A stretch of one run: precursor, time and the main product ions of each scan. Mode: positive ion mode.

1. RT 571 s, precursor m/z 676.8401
200.950 (293)
265.963 (199)
321.244 (202)
336.927 (999)
404.915 (501)
419.335 (202)
472.899 (195)
607.447 (261)
674.483 (195)
675.325 (284)

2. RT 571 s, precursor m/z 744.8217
184.076 (309)
226.952 (483)
336.930 (252)
362.930 (183)
393.301 (228)
404.916 (294)
430.911 (261)
472.903 (999)
540.900 (270)
715.698 (255)

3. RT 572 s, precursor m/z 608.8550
143.072 (186)
200.954 (707)
226.947 (283)
265.977 (204)
336.929 (999)
391.882 (189)
404.914 (417)
420.329 (338)
457.222 (183)
545.433 (201)

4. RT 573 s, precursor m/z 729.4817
226.950 (999)
333.118 (622)
336.932 (815)
349.025 (622)
377.300 (866)
560.982 (591)
588.268 (693)
598.964 (622)
669.419 (591)
725.509 (632)

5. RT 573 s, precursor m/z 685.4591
167.066 (425)
226.947 (999)
310.922 (385)
362.932 (446)
421.157 (419)
483.382 (378)
501.373 (365)
518.477 (358)
615.422 (365)
683.432 (607)

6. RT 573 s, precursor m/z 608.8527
129.986 (119)
135.005 (127)
200.951 (999)
336.926 (160)
364.298 (123)
437.286 (121)
519.372 (220)
535.328 (142)
589.499 (115)
606.402 (119)

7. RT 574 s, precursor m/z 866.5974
129.981 (631)
226.949 (999)
282.096 (643)
339.035 (723)
343.226 (723)
377.296 (609)
404.937 (631)
445.318 (666)
690.538 (631)
864.589 (919)

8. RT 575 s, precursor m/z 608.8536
113.023 (176)
200.951 (999)
226.955 (487)
294.275 (195)
302.238 (176)
320.854 (189)
431.374 (176)
519.364 (525)
606.404 (205)
606.479 (189)

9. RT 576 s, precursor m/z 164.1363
107.080 (72)
118.065 (110)
119.062 (84)
120.081 (261)
134.094 (656)
135.103 (999)
136.104 (164)
146.093 (89)
148.114 (190)
149.118 (271)

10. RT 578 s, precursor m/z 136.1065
93.061 (67)
106.065 (281)
107.077 (56)
119.071 (54)
120.081 (434)
121.088 (999)
122.091 (46)
132.082 (49)
134.098 (281)
134.153 (50)

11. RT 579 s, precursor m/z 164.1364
94.065 (139)
105.058 (133)
106.066 (173)
120.081 (318)
134.096 (697)
135.103 (999)
135.135 (137)
136.110 (219)
148.110 (231)
149.120 (277)

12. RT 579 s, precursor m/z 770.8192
184.071 (357)
226.950 (999)
275.241 (194)
294.944 (276)
336.926 (257)
362.927 (482)
403.317 (329)
430.910 (379)
506.315 (204)
768.593 (210)

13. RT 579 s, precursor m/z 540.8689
129.984 (118)
158.964 (111)
169.105 (126)
200.950 (999)
226.951 (212)
266.960 (109)
341.129 (118)
403.207 (116)
406.752 (109)
473.325 (143)

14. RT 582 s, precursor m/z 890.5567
430.912 (95)
466.530 (121)
500.904 (87)
683.621 (89)
691.491 (124)
822.609 (999)
823.602 (401)
824.618 (280)
844.592 (107)
845.600 (117)

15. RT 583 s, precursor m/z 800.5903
183.178 (288)
184.071 (688)
257.218 (320)
275.238 (528)
328.319 (999)
328.356 (394)
336.926 (298)
430.905 (336)
602.546 (291)
620.563 (567)

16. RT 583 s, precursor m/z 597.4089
158.963 (478)
200.950 (500)
217.935 (485)
226.953 (999)
251.119 (389)
284.929 (404)
485.371 (485)
511.410 (492)
589.743 (404)
595.280 (397)

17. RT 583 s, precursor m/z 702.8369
126.023 (83)
158.966 (117)
184.078 (100)
226.951 (999)
243.940 (77)
294.943 (166)
362.924 (331)
363.937 (90)
430.916 (122)
700.482 (91)

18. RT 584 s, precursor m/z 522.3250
270.995 (755)
348.298 (627)
404.917 (767)
406.881 (790)
455.268 (721)
456.339 (616)
457.326 (999)
488.320 (627)
503.324 (639)
520.425 (790)

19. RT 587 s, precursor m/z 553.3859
128.117 (504)
158.966 (512)
200.957 (486)
226.953 (999)
265.969 (427)
295.107 (478)
312.294 (538)
313.188 (470)
487.370 (470)
550.643 (512)

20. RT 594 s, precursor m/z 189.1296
134.095 (999)
135.098 (209)
146.091 (163)
149.117 (605)
150.117 (157)
158.098 (148)
159.088 (203)
160.109 (175)
173.114 (160)
174.121 (221)

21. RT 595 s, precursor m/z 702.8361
158.964 (183)
226.951 (999)
227.952 (120)
243.940 (67)
294.943 (179)
362.929 (217)
430.917 (95)
471.292 (88)
541.814 (54)
700.499 (95)

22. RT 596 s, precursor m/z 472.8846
132.989 (106)
158.965 (106)
200.952 (999)
201.956 (94)
226.951 (177)
337.112 (124)
405.334 (232)
406.334 (113)
471.244 (106)
471.318 (226)

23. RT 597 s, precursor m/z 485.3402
116.055 (611)
158.967 (810)
159.980 (566)
172.124 (555)
201.093 (599)
265.964 (577)
397.780 (544)
453.284 (632)
455.351 (544)
467.340 (999)

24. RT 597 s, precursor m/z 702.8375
174.936 (66)
183.140 (63)
226.952 (999)
228.956 (119)
294.942 (145)
362.929 (329)
430.918 (212)
431.917 (70)
669.938 (70)
700.484 (86)

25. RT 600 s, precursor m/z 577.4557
158.962 (722)
200.953 (593)
235.001 (583)
236.985 (603)
379.929 (573)
407.307 (573)
419.356 (554)
430.911 (722)
575.380 (593)
575.464 (999)

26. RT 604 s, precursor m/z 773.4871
158.960 (183)
197.985 (93)
226.950 (999)
294.936 (164)
296.964 (111)
299.056 (92)
362.922 (442)
371.185 (107)
430.910 (406)
540.889 (156)

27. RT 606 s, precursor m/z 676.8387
136.047 (191)
200.954 (251)
226.951 (289)
333.945 (185)
336.924 (999)
338.932 (196)
404.912 (416)
407.946 (196)
472.901 (347)
674.439 (289)

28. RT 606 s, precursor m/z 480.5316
179.099 (757)
184.063 (727)
191.178 (802)
206.921 (999)
217.156 (727)
226.944 (984)
256.299 (938)
267.053 (772)
272.095 (787)
297.228 (863)

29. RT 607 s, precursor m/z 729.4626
200.957 (912)
226.951 (868)
320.865 (811)
336.928 (739)
359.218 (753)
388.865 (753)
489.892 (999)
490.373 (739)
699.426 (840)
727.288 (941)

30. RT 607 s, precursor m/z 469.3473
90.975 (149)
129.985 (270)
158.962 (291)
197.965 (179)
200.951 (276)
385.747 (173)
398.869 (155)
435.344 (197)
466.531 (999)
467.539 (364)

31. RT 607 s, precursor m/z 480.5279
158.965 (602)
167.073 (575)
174.935 (753)
209.013 (753)
249.158 (698)
270.309 (643)
285.113 (808)
301.137 (534)
347.235 (862)
461.251 (999)

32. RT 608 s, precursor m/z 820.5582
184.072 (930)
200.963 (722)
226.949 (999)
227.952 (910)
362.923 (722)
375.168 (752)
375.315 (603)
419.342 (613)
469.345 (811)
600.842 (633)

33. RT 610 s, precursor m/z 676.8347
200.950 (397)
226.949 (671)
265.960 (260)
336.923 (595)
404.916 (999)
430.906 (455)
472.898 (417)
641.924 (304)
674.419 (284)
674.508 (318)

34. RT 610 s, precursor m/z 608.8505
129.985 (172)
200.950 (849)
201.961 (182)
226.948 (175)
270.986 (191)
336.924 (999)
404.911 (454)
472.907 (348)
565.343 (175)
605.424 (260)

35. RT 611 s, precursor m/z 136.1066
74.026 (54)
86.099 (65)
92.045 (51)
93.061 (71)
102.052 (55)
106.065 (252)
120.080 (561)
121.089 (999)
122.092 (164)
134.097 (435)

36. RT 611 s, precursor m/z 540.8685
129.988 (127)
135.079 (129)
158.964 (132)
200.950 (999)
226.952 (212)
269.173 (197)
329.240 (154)
471.335 (197)
538.257 (141)
540.875 (146)

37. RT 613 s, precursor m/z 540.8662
130.995 (147)
174.953 (147)
200.950 (999)
226.953 (164)
266.965 (173)
309.054 (173)
320.868 (144)
463.373 (161)
483.320 (150)
539.249 (164)

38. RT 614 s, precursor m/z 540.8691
129.988 (152)
130.990 (128)
158.966 (125)
173.078 (128)
197.971 (141)
200.950 (999)
243.948 (125)
341.002 (131)
475.380 (162)
502.382 (136)

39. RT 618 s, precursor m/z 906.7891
226.951 (258)
362.926 (407)
430.913 (999)
430.972 (149)
437.885 (142)
455.326 (136)
498.905 (385)
557.466 (138)
566.889 (298)
634.870 (131)

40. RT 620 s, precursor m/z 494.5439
107.961 (528)
123.116 (603)
158.965 (999)
181.020 (481)
226.952 (490)
309.905 (537)
366.379 (471)
414.971 (556)
454.375 (471)
492.990 (471)

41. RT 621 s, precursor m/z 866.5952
175.958 (290)
198.964 (456)
226.950 (813)
309.132 (285)
312.054 (295)
312.108 (331)
491.392 (336)
526.835 (274)
667.449 (999)
862.645 (321)

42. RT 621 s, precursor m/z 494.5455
164.113 (827)
165.091 (811)
209.120 (640)
216.918 (952)
270.310 (890)
289.909 (796)
299.102 (999)
310.828 (749)
357.166 (686)
358.209 (983)

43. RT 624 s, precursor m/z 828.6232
95.088 (222)
226.950 (299)
275.233 (758)
356.350 (999)
357.348 (272)
430.903 (228)
630.576 (596)
631.574 (505)
648.589 (516)
649.600 (346)

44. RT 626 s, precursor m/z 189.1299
103.057 (189)
121.090 (164)
134.095 (999)
135.101 (177)
148.107 (192)
149.117 (490)
150.117 (208)
155.077 (186)
160.114 (217)
175.107 (168)

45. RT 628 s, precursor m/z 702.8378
158.964 (208)
226.949 (999)
294.937 (106)
295.940 (73)
362.928 (395)
363.922 (59)
364.909 (61)
430.914 (122)
498.894 (77)
593.486 (65)

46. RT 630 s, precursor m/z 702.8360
158.963 (154)
193.090 (70)
226.949 (999)
227.953 (183)
280.284 (69)
294.941 (92)
362.924 (350)
430.911 (110)
434.897 (69)
498.890 (113)

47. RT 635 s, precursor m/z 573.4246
158.966 (999)
191.102 (632)
195.065 (601)
198.212 (642)
206.124 (846)
206.956 (601)
226.949 (979)
243.947 (581)
485.358 (693)
571.453 (754)

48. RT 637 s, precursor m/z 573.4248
173.080 (294)
203.100 (338)
446.375 (278)
473.359 (338)
485.361 (298)
499.378 (487)
500.376 (330)
501.387 (274)
571.433 (999)
571.508 (479)

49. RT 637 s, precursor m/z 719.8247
198.951 (167)
226.952 (999)
227.958 (200)
237.117 (249)
243.942 (180)
362.923 (185)
447.300 (175)
472.898 (162)
497.276 (252)
717.564 (226)

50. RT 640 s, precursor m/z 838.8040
226.950 (684)
294.938 (282)
362.924 (999)
430.917 (948)
431.926 (286)
498.897 (556)
566.875 (198)
566.919 (152)
634.860 (187)
795.792 (128)

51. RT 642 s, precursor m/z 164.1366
92.058 (83)
118.070 (85)
120.083 (158)
121.090 (322)
134.095 (969)
135.102 (999)
136.111 (88)
146.094 (97)
148.112 (172)
149.118 (305)

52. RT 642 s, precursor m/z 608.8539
107.970 (137)
113.057 (137)
129.986 (295)
159.966 (151)
200.950 (999)
201.957 (142)
202.959 (166)
226.951 (243)
287.933 (163)
336.925 (154)

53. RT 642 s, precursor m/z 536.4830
129.985 (92)
158.963 (57)
193.195 (68)
250.251 (151)
256.260 (96)
262.252 (999)
263.253 (141)
280.264 (315)
281.261 (62)
533.449 (48)

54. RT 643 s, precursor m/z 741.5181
158.966 (360)
216.926 (261)
226.952 (596)
265.966 (493)
336.928 (999)
349.034 (292)
362.926 (369)
431.919 (386)
469.914 (270)
737.520 (304)

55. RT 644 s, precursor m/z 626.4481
158.966 (155)
200.952 (121)
216.919 (194)
218.922 (96)
226.949 (341)
421.918 (106)
558.485 (999)
559.492 (819)
560.483 (177)
624.635 (111)

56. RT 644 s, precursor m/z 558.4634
90.979 (486)
158.966 (786)
200.951 (919)
218.923 (760)
226.954 (999)
262.193 (477)
294.790 (433)
334.703 (592)
403.384 (442)
491.232 (451)

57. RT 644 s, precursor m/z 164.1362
106.062 (212)
107.080 (168)
120.081 (325)
121.090 (174)
134.097 (620)
135.104 (999)
136.108 (159)
148.112 (151)
149.121 (234)
150.119 (139)

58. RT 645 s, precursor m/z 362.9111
90.974 (137)
148.118 (110)
158.964 (999)
161.013 (118)
226.956 (241)
227.952 (142)
230.062 (260)
231.088 (110)
240.067 (156)
361.234 (140)

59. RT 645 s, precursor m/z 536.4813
95.087 (96)
129.986 (143)
158.964 (183)
233.226 (107)
250.251 (201)
256.269 (194)
262.252 (999)
263.256 (310)
265.964 (153)
280.263 (245)

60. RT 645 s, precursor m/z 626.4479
200.952 (255)
216.925 (287)
218.921 (195)
226.952 (492)
319.251 (182)
557.466 (235)
558.486 (999)
559.478 (255)
624.484 (180)
624.638 (160)

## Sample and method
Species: Acropora yongei
MS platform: maXis
Study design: Acropora yongei corals were examined for changes in platelet-activating factor (PAF) and related lipids under tissue growth, shading versus higher UV light, and competitive interactions.
Method: C18 UPLC, positive ESI, maXis Q-TOF
Material: coral tissue extract
Extract: 70% methanol
Title: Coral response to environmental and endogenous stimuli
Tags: coral, bleaching, growth, ontogeny
